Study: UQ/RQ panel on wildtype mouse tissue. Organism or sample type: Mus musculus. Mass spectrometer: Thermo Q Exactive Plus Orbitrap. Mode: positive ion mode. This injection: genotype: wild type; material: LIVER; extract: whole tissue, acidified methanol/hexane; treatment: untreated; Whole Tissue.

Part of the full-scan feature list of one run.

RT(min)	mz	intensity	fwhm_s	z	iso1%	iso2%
9.74	811.961	1.5e5	1	-	-	-
9.74	812.473	1.4e5	1	-	-	-
9.74	854.968	1.3e5	4	-	-	-
9.74	797.022	1.3e5	1	-	-	-
9.74	817.522	1.2e5	1	-	-	-
9.74	879.968	1.0e5	2	2	130	-
9.74	722.514	1.0e5	9	-	-	-
9.74	945.464	9.6e4	1	-	-	-
9.74	917.466	8.8e4	1	-	-	-
9.74	960.324	8.8e4	1	-	-	-
9.74	868.973	7.9e4	1	-	-	-
9.74	889.971	7.6e4	1	2	109	-
9.74	754.563	7.3e4	2	-	-	-
9.74	984.402	7.0e4	3	-	-	-
9.74	782.808	6.5e4	4	-	-	-
9.74	764.523	3.2e7	10	1	48	13
9.74	820.438	1.3e6	4	-	-	-
9.74	783.988	4.0e5	3	-	-	-
9.74	815.012	3.3e5	4	-	-	-
9.74	805.547	2.7e5	4	-	-	-
9.74	839.424	2.4e5	3	2	95	-
9.74	764.814	2.3e5	9	-	-	-
9.74	805.016	1.9e5	3	-	-	-
9.74	846.454	1.7e5	4	-	-	-
9.74	901.470	1.7e5	4	-	-	-
9.74	902.490	1.6e5	2	1	71	67
9.74	893.466	1.5e5	4	1	66	-
9.74	876.468	1.5e5	5	-	-	-
9.74	827.019	1.3e5	4	2	107	-
9.74	862.966	1.3e5	2	-	-	-
9.74	923.484	1.3e5	1	-	-	-
9.74	916.449	1.2e5	4	-	-	-
9.74	850.966	1.2e5	2	2	118	-
9.74	843.466	1.2e5	2	2	100	-
9.74	887.964	1.2e5	2	-	-	-
9.74	870.446	1.1e5	2	-	-	-
9.74	785.004	1.1e5	1	1	53	56
9.74	856.971	1.1e5	2	-	-	-
9.74	872.970	9.6e4	3	-	-	-
9.74	859.963	8.5e4	2	-	-	-
9.74	893.982	8.1e4	1	2	124	-
9.74	881.967	7.7e4	2	2	145	-
9.74	876.981	7.5e4	2	-	-	-
9.74	922.379	7.5e4	4	-	-	-
9.74	900.939	7.4e4	3	-	-	-
9.74	901.972	7.3e4	1	-	-	-
9.74	760.455	6.4e4	3	-	-	-
9.74	920.395	6.3e4	0	-	-	-
9.74	857.414	5.0e5	4	1	54	-
9.74	860.444	4.0e5	4	-	-	-
9.74	835.612	2.7e5	10	-	-	-
9.74	806.000	2.2e5	4	-	-	-
9.74	848.948	1.4e5	3	-	-	-
9.74	816.519	1.3e5	3	-	-	-
9.74	806.990	1.2e5	4	-	-	-
9.74	873.964	1.1e5	2	2	145	-
9.74	914.468	8.6e4	1	-	-	-
9.74	928.948	8.1e4	1	-	-	-
9.74	891.475	7.9e4	4	-	-	-
9.74	960.350	6.4e4	1	-	-	-
9.74	782.569	1.2e7	11	1	48	20
9.74	806.570	9.9e6	9	1	51	-
9.74	832.585	2.6e6	9	1	52	-
9.74	786.612	1.5e6	4	1	43	-
9.74	756.555	6.4e5	12	1	49	-
9.74	849.459	2.7e5	3	1	61	47
9.74	883.447	1.6e5	2	-	-	-
9.74	838.939	1.4e5	2	-	-	-
9.74	813.493	1.3e5	1	-	-	-
9.74	907.472	9.9e4	3	-	-	-
9.74	772.586	9.5e4	3	-	-	-
9.74	905.972	7.3e4	2	1	89	-
9.74	913.495	7.2e4	1	-	-	-
9.74	802.821	6.6e4	2	-	-	-
9.74	817.008	6.2e4	2	-	-	-
9.75	810.599	1.1e6	10	-	-	-
9.75	812.635	2.8e5	1	-	-	-
9.75	818.025	6.5e4	1	1	60	-
9.75	855.430	7.7e4	1	-	-	-
9.75	891.975	7.6e4	2	-	-	-
9.75	887.461	1.1e5	1	-	-	-
9.75	856.423	9.1e4	1	-	-	-
9.75	906.473	8.8e4	1	-	-	-
9.75	811.025	8.7e4	2	-	-	-
9.75	863.961	8.5e4	2	-	-	-
9.75	782.270	8.5e4	12	-	-	-
9.75	834.599	7.2e5	10	-	-	-
9.75	827.531	1.0e5	1	-	-	-
9.75	813.654	9.6e4	2	-	-	-
9.75	823.027	6.3e4	3	-	-	-
9.75	788.636	1.6e5	5	-	-	-
9.75	897.486	7.6e4	1	-	-	-
9.75	730.548	6.1e4	7	-	-	-
9.76	818.035	7.8e4	4	-	-	-
9.76	790.024	7.1e4	2	-	-	-
9.76	842.471	7.0e4	1	-	-	-
9.76	798.532	6.3e4	1	-	-	-
9.76	858.429	2.0e5	1	-	-	-
9.76	759.429	2.0e5	4	-	-	-
9.76	923.515	8.0e4	1	-	-	-
